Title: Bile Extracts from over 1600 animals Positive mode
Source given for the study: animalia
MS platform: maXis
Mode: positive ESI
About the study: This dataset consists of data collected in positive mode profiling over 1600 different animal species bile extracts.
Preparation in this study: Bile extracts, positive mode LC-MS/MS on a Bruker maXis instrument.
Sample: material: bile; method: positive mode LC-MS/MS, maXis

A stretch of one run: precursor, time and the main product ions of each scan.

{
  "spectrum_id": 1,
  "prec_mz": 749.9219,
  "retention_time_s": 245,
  "mass_to_charge": [166.054, 169.131, 197.128, 198.130, 227.101, 279.139, 296.195, 297.196, 367.263, 395.263, 396.262, 505.229, 506.241, 583.310],
  "i": [22, 14, 100, 14, 14, 16, 76, 19, 18, 31, 13, 46, 14, 19]
}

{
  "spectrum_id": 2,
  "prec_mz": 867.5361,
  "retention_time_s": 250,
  "mass_to_charge": [169.134, 197.128, 279.168, 296.195, 297.198, 367.269, 376.224, 395.264, 473.274, 474.279, 475.280, 492.317, 572.338, 867.534],
  "i": [5, 16, 3, 29, 5, 5, 9, 12, 100, 28, 5, 6, 4, 12]
}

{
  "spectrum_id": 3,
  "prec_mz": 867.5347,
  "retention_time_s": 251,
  "mass_to_charge": [169.132, 197.128, 245.128, 296.195, 297.199, 367.270, 376.224, 377.229, 395.263, 473.274, 474.276, 475.287, 492.317, 867.534],
  "i": [7, 19, 4, 33, 5, 6, 9, 4, 12, 100, 29, 5, 5, 8]
}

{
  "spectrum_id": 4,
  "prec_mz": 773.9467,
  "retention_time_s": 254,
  "mass_to_charge": [319.242, 337.251, 338.255, 462.265, 463.269, 464.268, 480.276, 481.280, 482.277, 498.286, 499.289, 500.289, 516.297, 517.300],
  "i": [3, 16, 4, 100, 31, 9, 45, 13, 4, 27, 9, 2, 10, 3]
}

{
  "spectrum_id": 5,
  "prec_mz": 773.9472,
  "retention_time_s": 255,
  "mass_to_charge": [319.241, 337.251, 338.254, 462.266, 463.269, 464.267, 480.276, 481.279, 482.276, 498.288, 499.292, 500.289, 516.299, 517.302],
  "i": [3, 18, 4, 100, 29, 9, 46, 13, 4, 29, 8, 2, 10, 3]
}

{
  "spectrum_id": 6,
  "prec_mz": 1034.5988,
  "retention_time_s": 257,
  "mass_to_charge": [337.252, 338.254, 462.266, 463.269, 464.267, 480.276, 481.280, 482.278, 498.287, 499.290, 500.287, 516.297, 517.301, 1031.595],
  "i": [14, 4, 100, 34, 10, 53, 18, 5, 32, 10, 4, 12, 3, 5]
}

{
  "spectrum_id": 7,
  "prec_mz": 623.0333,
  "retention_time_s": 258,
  "mass_to_charge": [289.944, 331.955, 351.960, 393.970, 413.974, 415.970, 455.987, 457.981, 475.994, 477.989, 540.006, 541.011, 558.017, 623.031],
  "i": [6, 12, 9, 21, 13, 12, 19, 5, 22, 36, 100, 13, 35, 93]
}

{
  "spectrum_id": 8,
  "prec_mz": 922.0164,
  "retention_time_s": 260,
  "mass_to_charge": [213.125, 226.112, 337.261, 395.261, 462.270, 463.248, 480.266, 538.284, 554.253, 560.253, 583.304, 677.987, 789.993, 922.015],
  "i": [3, 3, 3, 4, 16, 3, 5, 4, 6, 3, 3, 3, 4, 100]
}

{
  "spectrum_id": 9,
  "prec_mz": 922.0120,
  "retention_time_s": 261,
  "mass_to_charge": [209.128, 337.260, 413.262, 462.262, 481.295, 520.279, 538.286, 554.221, 554.260, 555.252, 560.273, 789.902, 789.969, 922.012],
  "i": [2, 3, 3, 17, 3, 2, 4, 4, 5, 2, 4, 2, 3, 100]
}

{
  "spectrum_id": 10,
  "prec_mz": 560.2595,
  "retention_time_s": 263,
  "mass_to_charge": [126.016, 184.075, 197.126, 319.235, 337.256, 461.224, 487.260, 524.254, 525.247, 536.231, 545.343, 554.256, 558.240, 560.263],
  "i": [9, 4, 4, 7, 14, 5, 4, 12, 6, 4, 5, 10, 13, 100]
}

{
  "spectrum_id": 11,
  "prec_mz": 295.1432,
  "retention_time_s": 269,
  "mass_to_charge": [121.063, 128.070, 137.052, 138.184, 149.092, 179.106, 180.116, 181.099, 184.074, 185.058, 195.139, 222.177, 240.095, 295.147],
  "i": [6, 6, 11, 5, 7, 14, 6, 39, 16, 7, 6, 8, 7, 100]
}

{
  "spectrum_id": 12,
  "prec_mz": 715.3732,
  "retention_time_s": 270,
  "mass_to_charge": [128.145, 146.987, 221.050, 240.134, 244.121, 317.056, 317.124, 318.123, 319.117, 321.148, 375.166, 421.231, 422.239, 554.240],
  "i": [4, 3, 3, 3, 3, 6, 100, 17, 4, 4, 3, 25, 7, 4]
}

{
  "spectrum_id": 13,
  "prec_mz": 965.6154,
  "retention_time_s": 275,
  "mass_to_charge": [337.251, 338.256, 412.285, 413.288, 430.295, 431.296, 448.306, 449.303, 464.282, 465.289, 466.312, 467.328, 473.275, 522.285],
  "i": [18, 7, 100, 24, 60, 17, 21, 6, 27, 10, 16, 6, 7, 6]
}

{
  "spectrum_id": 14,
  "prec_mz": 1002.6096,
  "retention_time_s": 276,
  "mass_to_charge": [339.266, 464.281, 465.285, 466.283, 482.291, 483.295, 500.301],
  "i": [3, 100, 33, 10, 14, 5, 3]
}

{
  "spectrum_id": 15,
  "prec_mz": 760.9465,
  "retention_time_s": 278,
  "mass_to_charge": [148.003, 464.164, 464.282, 465.284, 466.285, 482.293, 483.291, 486.266, 487.270, 504.273, 505.276, 522.285, 523.287, 524.288],
  "i": [4, 4, 100, 30, 8, 15, 4, 25, 8, 25, 8, 60, 16, 5]
}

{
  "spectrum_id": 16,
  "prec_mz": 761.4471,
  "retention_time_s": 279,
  "mass_to_charge": [148.006, 339.266, 464.281, 465.285, 466.282, 482.293, 483.298, 486.266, 487.262, 504.276, 505.276, 522.285, 523.289, 524.281],
  "i": [3, 4, 100, 29, 10, 15, 5, 29, 6, 27, 6, 58, 17, 4]
}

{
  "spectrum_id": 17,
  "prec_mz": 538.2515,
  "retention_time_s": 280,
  "mass_to_charge": [109.099, 184.072, 223.135, 253.198, 502.234, 503.240, 504.232, 518.223, 520.129, 520.240, 521.178, 521.240, 522.240, 538.251],
  "i": [2, 1, 1, 1, 11, 4, 1, 2, 2, 29, 2, 8, 2, 100]
}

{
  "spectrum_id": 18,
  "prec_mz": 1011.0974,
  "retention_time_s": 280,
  "mass_to_charge": [464.281, 465.287, 466.281, 482.295, 483.297, 484.290, 500.304, 501.300, 504.266, 522.287, 523.287, 524.293, 999.610, 1000.614],
  "i": [100, 28, 10, 47, 12, 4, 18, 6, 8, 73, 22, 5, 9, 6]
}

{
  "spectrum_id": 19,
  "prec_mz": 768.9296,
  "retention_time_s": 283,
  "mass_to_charge": [126.025, 339.268, 464.282, 465.287, 466.289, 482.281, 482.297, 486.271, 487.283, 502.227, 504.271, 505.284, 522.282, 523.281],
  "i": [5, 8, 100, 24, 8, 9, 10, 18, 5, 4, 22, 6, 34, 12]
}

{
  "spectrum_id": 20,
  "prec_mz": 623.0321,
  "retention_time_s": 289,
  "mass_to_charge": [289.946, 291.939, 331.954, 351.958, 393.967, 413.977, 415.974, 455.983, 475.994, 477.988, 540.007, 541.007, 558.016, 623.031],
  "i": [8, 6, 15, 9, 20, 12, 13, 17, 19, 37, 100, 12, 34, 86]
}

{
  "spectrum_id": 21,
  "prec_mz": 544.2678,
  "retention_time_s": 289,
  "mass_to_charge": [133.107, 184.073, 211.146, 242.008, 339.270, 508.230, 524.244, 526.260, 527.271, 538.233, 542.186, 542.244, 542.388, 544.267],
  "i": [2, 4, 2, 3, 5, 2, 2, 9, 2, 3, 3, 6, 3, 100]
}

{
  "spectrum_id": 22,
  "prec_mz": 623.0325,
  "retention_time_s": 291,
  "mass_to_charge": [331.951, 351.957, 353.957, 393.968, 413.978, 415.974, 455.988, 457.988, 475.993, 477.990, 540.006, 541.008, 558.018, 623.032],
  "i": [15, 10, 6, 24, 16, 13, 22, 7, 24, 38, 98, 14, 39, 100]
}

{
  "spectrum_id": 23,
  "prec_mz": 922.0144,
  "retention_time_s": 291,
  "mass_to_charge": [189.100, 421.215, 424.223, 424.267, 464.253, 464.284, 522.237, 522.277, 524.284, 544.263, 545.254, 678.989, 789.997, 922.014],
  "i": [2, 3, 2, 3, 3, 4, 2, 4, 3, 6, 5, 3, 4, 100]
}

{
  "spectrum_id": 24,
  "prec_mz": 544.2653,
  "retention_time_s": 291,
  "mass_to_charge": [137.040, 161.129, 184.018, 184.074, 185.078, 285.192, 402.142, 518.192, 526.257, 527.217, 527.334, 541.245, 542.236, 544.268],
  "i": [2, 3, 2, 7, 3, 2, 2, 2, 5, 2, 2, 2, 4, 100]
}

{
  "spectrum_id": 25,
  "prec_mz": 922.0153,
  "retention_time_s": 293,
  "mass_to_charge": [184.073, 316.286, 320.093, 359.022, 421.195, 421.245, 530.167, 538.258, 544.267, 545.248, 545.280, 714.997, 789.996, 922.018],
  "i": [2, 2, 3, 2, 4, 3, 2, 5, 18, 3, 3, 2, 6, 100]
}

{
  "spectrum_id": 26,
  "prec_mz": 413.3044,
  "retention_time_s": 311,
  "mass_to_charge": [131.086, 145.103, 147.116, 159.114, 165.124, 185.135, 199.110, 213.144, 255.200, 305.214, 322.307, 323.317, 367.315, 411.251],
  "i": [47, 57, 44, 43, 47, 38, 37, 37, 59, 74, 45, 79, 51, 100]
}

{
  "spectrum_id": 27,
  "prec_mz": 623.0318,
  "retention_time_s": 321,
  "mass_to_charge": [289.939, 331.954, 351.956, 393.968, 413.977, 415.970, 455.988, 457.978, 475.996, 477.988, 540.006, 541.009, 558.016, 623.030],
  "i": [7, 13, 8, 25, 14, 15, 23, 7, 23, 39, 100, 10, 32, 83]
}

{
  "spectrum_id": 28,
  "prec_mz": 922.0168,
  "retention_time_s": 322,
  "mass_to_charge": [135.001, 150.047, 244.078, 282.231, 282.282, 283.278, 299.284, 337.271, 349.161, 481.242, 525.296, 677.932, 790.035, 922.012],
  "i": [4, 3, 3, 3, 12, 4, 4, 4, 3, 3, 3, 3, 6, 100]
}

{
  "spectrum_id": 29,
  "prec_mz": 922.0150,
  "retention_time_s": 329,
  "mass_to_charge": [184.076, 282.247, 282.279, 283.276, 406.343, 407.303, 407.343, 441.330, 457.236, 516.309, 517.264, 562.293, 789.962, 922.011],
  "i": [5, 7, 32, 8, 54, 4, 9, 4, 14, 15, 4, 6, 4, 100]
}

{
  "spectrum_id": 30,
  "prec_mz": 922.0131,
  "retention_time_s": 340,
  "mass_to_charge": [104.110, 282.259, 284.283, 301.216, 445.200, 457.222, 483.232, 483.338, 504.251, 504.277, 516.306, 517.327, 789.991, 922.012],
  "i": [9, 4, 4, 5, 6, 4, 5, 4, 8, 7, 5, 5, 4, 100]
}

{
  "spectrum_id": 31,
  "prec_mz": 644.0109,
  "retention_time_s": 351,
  "mass_to_charge": [122.060, 152.070, 188.053, 188.092, 189.098, 206.098, 220.036, 294.067, 339.286, 340.293, 540.281, 540.315, 558.263, 558.321],
  "i": [18, 12, 9, 86, 7, 17, 13, 13, 100, 42, 11, 10, 9, 20]
}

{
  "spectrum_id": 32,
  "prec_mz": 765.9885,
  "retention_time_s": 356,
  "mass_to_charge": [104.107, 105.110, 184.075, 395.279, 421.233, 459.243, 460.252, 496.335, 497.333, 518.320, 519.330, 520.332, 522.379, 544.331],
  "i": [54, 5, 33, 6, 4, 58, 16, 25, 12, 100, 22, 10, 5, 3]
}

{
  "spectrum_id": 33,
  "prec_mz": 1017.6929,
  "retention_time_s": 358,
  "mass_to_charge": [104.108, 184.073, 185.076, 459.249, 485.250, 496.242, 496.338, 497.345, 518.313, 519.324, 522.355, 523.358, 544.340, 1017.697],
  "i": [12, 100, 11, 5, 3, 3, 50, 15, 14, 6, 35, 10, 6, 6]
}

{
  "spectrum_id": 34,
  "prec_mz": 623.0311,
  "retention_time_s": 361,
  "mass_to_charge": [287.947, 331.953, 351.960, 353.954, 393.969, 413.974, 415.970, 455.991, 475.987, 477.990, 540.008, 541.003, 558.019, 623.033],
  "i": [7, 11, 8, 6, 24, 16, 12, 14, 21, 33, 100, 9, 28, 75]
}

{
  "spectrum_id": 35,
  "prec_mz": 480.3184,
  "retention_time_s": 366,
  "mass_to_charge": [104.107, 105.110, 125.000, 152.081, 166.062, 173.025, 181.026, 182.032, 184.073, 185.073, 240.098, 308.292, 339.285, 340.289],
  "i": [48, 4, 32, 3, 2, 3, 42, 3, 100, 8, 42, 6, 22, 6]
}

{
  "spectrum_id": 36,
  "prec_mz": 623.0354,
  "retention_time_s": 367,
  "mass_to_charge": [289.942, 291.939, 331.956, 351.960, 393.971, 413.974, 415.971, 455.984, 475.994, 477.991, 540.004, 541.009, 558.019, 623.034],
  "i": [7, 7, 12, 7, 25, 17, 16, 19, 22, 38, 100, 12, 35, 87]
}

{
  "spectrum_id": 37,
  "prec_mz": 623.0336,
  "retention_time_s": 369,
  "mass_to_charge": [289.945, 331.952, 351.955, 393.973, 413.975, 415.974, 455.984, 457.989, 475.993, 477.988, 540.005, 541.006, 558.015, 623.031],
  "i": [8, 13, 11, 22, 15, 13, 17, 8, 20, 37, 100, 13, 35, 87]
}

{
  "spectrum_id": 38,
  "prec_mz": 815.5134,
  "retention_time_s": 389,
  "mass_to_charge": [104.099, 133.089, 146.981, 177.116, 184.074, 185.079, 186.072, 291.232, 321.137, 421.227, 422.235, 487.274, 546.323, 815.516],
  "i": [2, 2, 2, 2, 42, 3, 1, 3, 2, 9, 1, 3, 1, 100]
}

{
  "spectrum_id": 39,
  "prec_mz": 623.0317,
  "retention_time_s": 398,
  "mass_to_charge": [289.942, 331.950, 353.958, 393.969, 413.974, 415.970, 455.987, 457.987, 475.993, 477.988, 540.007, 541.012, 558.014, 623.027],
  "i": [11, 18, 11, 23, 11, 12, 16, 8, 22, 41, 100, 13, 29, 94]
}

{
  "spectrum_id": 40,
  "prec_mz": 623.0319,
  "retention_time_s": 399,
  "mass_to_charge": [289.939, 331.953, 351.965, 353.956, 393.970, 413.977, 415.973, 455.989, 475.991, 477.990, 540.005, 541.007, 558.018, 623.032],
  "i": [7, 14, 9, 8, 30, 16, 13, 19, 23, 40, 100, 15, 35, 90]
}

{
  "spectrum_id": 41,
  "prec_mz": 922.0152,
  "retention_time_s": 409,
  "mass_to_charge": [135.004, 204.090, 250.093, 254.869, 301.143, 343.229, 374.973, 399.252, 518.344, 546.366, 619.177, 790.011, 919.520, 922.008],
  "i": [8, 7, 6, 7, 15, 8, 5, 5, 6, 9, 7, 7, 6, 100]
}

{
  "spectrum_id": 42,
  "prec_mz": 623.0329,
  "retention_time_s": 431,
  "mass_to_charge": [289.944, 331.953, 351.965, 353.949, 393.972, 413.983, 415.969, 455.977, 475.996, 477.988, 540.006, 541.012, 558.015, 623.029],
  "i": [10, 10, 7, 6, 23, 10, 12, 16, 26, 40, 100, 11, 30, 98]
}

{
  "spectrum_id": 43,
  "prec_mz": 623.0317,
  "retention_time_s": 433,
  "mass_to_charge": [289.940, 331.952, 351.959, 393.971, 413.976, 415.974, 455.990, 457.984, 475.992, 477.990, 540.007, 541.019, 558.020, 623.032],
  "i": [8, 13, 10, 23, 11, 13, 18, 8, 23, 46, 100, 12, 31, 83]
}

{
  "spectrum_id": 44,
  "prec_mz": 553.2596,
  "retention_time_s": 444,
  "mass_to_charge": [98.987, 132.065, 184.071, 206.060, 239.084, 275.085, 367.313, 369.336, 419.176, 465.237, 466.230, 551.284, 551.355, 553.252],
  "i": [10, 11, 11, 5, 6, 6, 7, 11, 10, 12, 6, 6, 13, 100]
}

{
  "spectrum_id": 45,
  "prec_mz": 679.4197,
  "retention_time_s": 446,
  "mass_to_charge": [135.004, 179.138, 184.072, 277.214, 313.277, 328.931, 333.230, 341.308, 351.230, 375.248, 622.018, 676.523, 677.499, 679.419],
  "i": [6, 7, 14, 10, 8, 5, 5, 5, 22, 8, 5, 7, 6, 100]
}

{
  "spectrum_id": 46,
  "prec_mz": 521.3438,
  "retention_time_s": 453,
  "mass_to_charge": [104.109, 105.070, 124.986, 181.110, 184.071, 185.060, 185.089, 187.150, 301.219, 339.290, 459.238, 459.270, 477.192, 521.343],
  "i": [13, 7, 5, 4, 100, 4, 5, 4, 8, 8, 9, 5, 4, 46]
}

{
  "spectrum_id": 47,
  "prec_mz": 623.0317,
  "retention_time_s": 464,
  "mass_to_charge": [289.943, 291.935, 331.953, 351.961, 393.972, 413.969, 415.970, 455.982, 475.992, 477.988, 540.007, 541.005, 558.018, 623.034],
  "i": [9, 9, 15, 11, 24, 14, 15, 22, 29, 37, 96, 9, 33, 100]
}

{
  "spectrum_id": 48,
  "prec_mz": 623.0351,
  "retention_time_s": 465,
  "mass_to_charge": [331.949, 351.951, 393.972, 413.973, 415.969, 455.985, 457.983, 475.993, 477.989, 478.985, 540.003, 541.010, 558.018, 623.036],
  "i": [9, 8, 18, 15, 14, 21, 8, 20, 40, 7, 87, 14, 43, 100]
}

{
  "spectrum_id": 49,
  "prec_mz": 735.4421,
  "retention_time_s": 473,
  "mass_to_charge": [95.074, 184.074, 185.078, 203.034, 328.214, 366.221, 377.269, 379.222, 379.262, 400.946, 421.231, 731.524, 732.572, 733.523],
  "i": [4, 100, 8, 4, 5, 5, 6, 5, 11, 5, 6, 5, 6, 6]
}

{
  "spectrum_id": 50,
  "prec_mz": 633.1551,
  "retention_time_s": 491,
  "mass_to_charge": [135.001, 140.065, 184.071, 226.954, 260.156, 264.276, 273.264, 285.001, 301.060, 329.242, 361.030, 362.017, 630.454, 633.148],
  "i": [5, 4, 5, 7, 4, 9, 5, 4, 5, 4, 7, 4, 5, 100]
}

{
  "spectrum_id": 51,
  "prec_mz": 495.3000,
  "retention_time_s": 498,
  "mass_to_charge": [180.104, 182.190, 184.007, 184.076, 184.889, 185.079, 414.714, 495.299],
  "i": [2, 2, 3, 31, 6, 2, 2, 100]
}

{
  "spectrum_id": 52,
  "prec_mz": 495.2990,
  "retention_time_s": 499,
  "mass_to_charge": [104.108, 112.082, 135.012, 145.076, 184.074, 184.891, 185.071, 228.116, 357.146, 492.362, 495.297],
  "i": [11, 4, 3, 4, 29, 14, 5, 6, 3, 3, 100]
}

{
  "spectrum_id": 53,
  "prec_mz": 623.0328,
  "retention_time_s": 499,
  "mass_to_charge": [256.158, 331.949, 351.963, 393.970, 413.971, 415.969, 455.986, 475.990, 477.987, 478.984, 540.007, 541.011, 558.020, 623.027],
  "i": [11, 11, 11, 24, 16, 13, 18, 15, 47, 10, 100, 9, 31, 83]
}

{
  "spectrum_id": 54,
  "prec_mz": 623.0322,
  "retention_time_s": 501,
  "mass_to_charge": [289.948, 331.955, 351.957, 393.969, 413.974, 415.971, 455.991, 475.991, 477.989, 478.990, 540.008, 541.014, 558.020, 623.031],
  "i": [8, 9, 14, 26, 19, 13, 18, 19, 38, 8, 88, 10, 21, 100]
}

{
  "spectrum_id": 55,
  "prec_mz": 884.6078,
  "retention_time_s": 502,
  "mass_to_charge": [135.009, 146.974, 158.963, 184.075, 200.953, 226.950, 272.016, 338.963, 421.237, 640.620, 641.615, 722.663, 749.460, 884.612],
  "i": [2, 1, 1, 2, 2, 1, 1, 1, 1, 2, 1, 1, 1, 100]
}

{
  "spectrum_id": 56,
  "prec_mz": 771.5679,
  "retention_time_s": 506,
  "mass_to_charge": [135.001, 136.063, 137.045, 184.074, 185.067, 226.953, 339.290, 415.271, 489.317, 507.315, 508.315, 753.505, 753.556, 767.548],
  "i": [9, 12, 91, 100, 9, 19, 14, 19, 20, 42, 14, 13, 23, 10]
}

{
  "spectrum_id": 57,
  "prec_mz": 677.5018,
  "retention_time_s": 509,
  "mass_to_charge": [171.062, 185.079, 200.952, 264.266, 270.966, 325.269, 337.243, 339.292, 392.248, 486.269, 674.494, 675.453, 675.512, 677.498],
  "i": [2, 2, 10, 3, 2, 2, 2, 3, 2, 3, 3, 3, 10, 100]
}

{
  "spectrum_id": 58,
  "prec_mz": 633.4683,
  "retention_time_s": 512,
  "mass_to_charge": [121.093, 127.035, 158.965, 176.117, 184.071, 202.064, 226.877, 226.952, 232.096, 243.112, 267.182, 630.510, 631.463, 633.469],
  "i": [1, 1, 3, 2, 2, 2, 2, 3, 2, 4, 1, 1, 2, 100]
}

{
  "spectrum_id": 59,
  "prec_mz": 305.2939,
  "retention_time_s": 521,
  "mass_to_charge": [95.043, 95.062, 96.057, 106.067, 107.089, 109.077, 121.077, 137.113, 179.158, 205.160, 233.185, 262.144, 277.264, 305.290],
  "i": [8, 15, 6, 5, 4, 4, 4, 4, 5, 6, 5, 4, 4, 100]
}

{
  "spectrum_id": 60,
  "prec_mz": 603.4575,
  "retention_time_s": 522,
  "mass_to_charge": [135.001, 200.947, 216.919, 264.267, 270.985, 283.191, 311.241, 319.309, 463.301, 465.225, 548.460, 600.562, 601.433, 603.460],
  "i": [9, 7, 10, 9, 7, 7, 7, 9, 8, 7, 7, 7, 11, 100]
}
